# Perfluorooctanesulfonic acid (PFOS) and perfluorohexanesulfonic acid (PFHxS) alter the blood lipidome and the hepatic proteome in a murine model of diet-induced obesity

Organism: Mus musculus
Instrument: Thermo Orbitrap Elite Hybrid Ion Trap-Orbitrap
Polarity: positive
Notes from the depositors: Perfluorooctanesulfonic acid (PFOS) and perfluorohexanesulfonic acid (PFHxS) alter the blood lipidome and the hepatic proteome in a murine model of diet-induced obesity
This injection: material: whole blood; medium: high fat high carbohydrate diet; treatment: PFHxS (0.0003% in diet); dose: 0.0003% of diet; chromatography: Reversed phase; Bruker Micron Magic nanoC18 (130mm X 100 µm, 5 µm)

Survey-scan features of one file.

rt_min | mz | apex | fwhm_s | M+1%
2.73 | 365.105 | 1.1e5 | 41 | -
2.80 | 467.102 | 5.7e4 | 28 | 22
2.80 | 393.298 | 3.9e4 | 17 | 17
2.80 | 537.165 | 2.1e4 | 33 | -
2.80 | 393.083 | 1.8e4 | 26 | 18
2.94 | 850.251 | 4.3e4 | 26 | 69
2.94 | 1073.307 | 3.2e4 | 28 | 89
2.94 | 1146.325 | 3.0e4 | 28 | 110
2.94 | 834.220 | 2.6e4 | 20 | 68
2.94 | 1222.344 | 1.9e4 | 20 | 77
2.94 | 1220.344 | 1.8e4 | 20 | -
2.94 | 760.201 | 1.5e4 | 21 | -
3.01 | 610.184 | 3.0e4 | 33 | 44
3.05 | 536.165 | 5.7e4 | 33 | -
3.05 | 462.147 | 2.5e4 | 33 | 24
3.48 | 382.837 | 1.5e4 | 12 | -
4.06 | 1037.270 | 1.7e4 | 16 | 104
4.14 | 815.214 | 1.5e4 | 16 | 74
4.14 | 1111.288 | 1.5e4 | 15 | 105
4.50 | 850.251 | 2.9e4 | 20 | 76
4.50 | 1037.270 | 2.5e4 | 17 | 98
4.50 | 815.214 | 2.3e4 | 12 | 70
4.50 | 1072.307 | 2.3e4 | 22 | 94
4.50 | 1111.288 | 2.2e4 | 10 | 97
4.50 | 1146.325 | 1.9e4 | 20 | 104
4.50 | 1186.307 | 1.6e4 | 12 | 100
4.88 | 467.102 | 2.9e4 | 103 | 24
20.82 | 560.328 | 2.6e4 | 13 | 23
20.82 | 543.301 | 2.6e4 | 13 | 27
20.82 | 565.283 | 2.4e4 | 13 | 24
20.93 | 520.333 | 1.7e4 | 11 | 23
20.93 | 503.306 | 1.4e4 | 11 | 22
21.43 | 604.354 | 4.4e4 | 12 | 25
21.46 | 587.327 | 3.6e4 | 14 | 27
21.46 | 609.309 | 2.3e4 | 14 | 28
21.59 | 564.359 | 2.2e4 | 11 | 22
22.02 | 648.380 | 6.5e4 | 13 | 30
22.02 | 631.353 | 4.0e4 | 13 | 29
22.02 | 653.335 | 2.4e4 | 13 | 30
22.08 | 519.139 | 6.3e4 | 1066 | 34
22.14 | 608.385 | 2.7e4 | 11 | 32
22.14 | 591.359 | 1.6e4 | 11 | 26
22.52 | 692.406 | 3.8e4 | 13 | 30
22.52 | 675.380 | 1.7e4 | 15 | 32
22.66 | 652.411 | 1.5e4 | 12 | 28
23.04 | 736.432 | 1.9e4 | 12 | 38
23.47 | 383.204 | 1.8e4 | 35 | 19
24.20 | 523.304 | 1.5e4 | 17 | 46
24.48 | 545.317 | 2.4e4 | 17 | 54
24.50 | 553.830 | 1.6e4 | 17 | 51
24.76 | 575.843 | 2.2e4 | 17 | 61
24.78 | 567.330 | 3.4e4 | 15 | 56
25.08 | 589.343 | 4.0e4 | 17 | 62
25.08 | 597.856 | 2.6e4 | 17 | 65
25.08 | 600.334 | 1.5e4 | 15 | 50
25.35 | 611.356 | 5.0e4 | 15 | 62
25.35 | 619.869 | 3.3e4 | 14 | 53
25.35 | 622.347 | 1.6e4 | 15 | 57
25.55 | 641.883 | 2.6e4 | 18 | 67
25.58 | 633.369 | 4.4e4 | 15 | 64
25.84 | 655.382 | 3.4e4 | 14 | 64
25.87 | 663.896 | 2.0e4 | 17 | 62
26.09 | 677.395 | 2.2e4 | 15 | 66
27.85 | 413.077 | 1.7e4 | 20 | 24
29.68 | 593.158 | 1.7e4 | 1034 | -
29.68 | 684.203 | 1.7e4 | 10 | 49
30.06 | 523.114 | 2.7e4 | 16 | 29
31.32 | 462.147 | 3.0e4 | 859 | -
31.51 | 430.888 | 1.6e4 | 12 | 10
32.73 | 537.165 | 2.0e4 | 392 | -
32.73 | 611.184 | 1.5e4 | 317 | -
32.75 | 503.108 | 5.6e4 | 309 | 32
32.85 | 536.165 | 5.6e4 | 530 | -
32.95 | 610.184 | 3.3e4 | 314 | -
33.27 | 467.102 | 8.3e4 | 93 | 24
33.32 | 393.298 | 1.1e5 | 66 | 19
33.32 | 414.269 | 2.7e4 | 75 | 11
33.32 | 380.200 | 1.5e4 | 11 | 20
33.52 | 375.214 | 4.6e4 | 26 | -
33.57 | 377.230 | 1.7e4 | 55 | -
33.57 | 437.193 | 1.5e4 | 113 | -
33.76 | 361.025 | 3.0e4 | 110 | -
33.82 | 415.051 | 5.6e4 | 32 | 17
33.82 | 360.028 | 4.1e4 | 102 | -
33.99 | 377.263 | 1.4e5 | 48 | -
34.06 | 487.093 | 8.9e4 | 173 | 25
34.12 | 359.028 | 1.8e5 | 159 | -
34.12 | 441.152 | 3.2e4 | 16 | 19
34.17 | 554.174 | 1.9e4 | 116 | 40
34.17 | 421.256 | 1.6e4 | 15 | 23
34.25 | 463.131 | 9.3e4 | 44 | 23
34.25 | 480.157 | 1.6e4 | 76 | 29
34.62 | 427.186 | 3.0e5 | 24 | 18
34.62 | 405.204 | 1.4e5 | 24 | 16
34.67 | 415.051 | 4.8e4 | 12 | -
34.67 | 504.118 | 2.1e4 | 14 | 26
34.76 | 377.263 | 1.8e5 | 43 | -
34.84 | 524.370 | 2.3e4 | 157 | -
34.84 | 506.359 | 2.2e4 | 128 | -
34.94 | 485.113 | 1.5e6 | 130 | 44
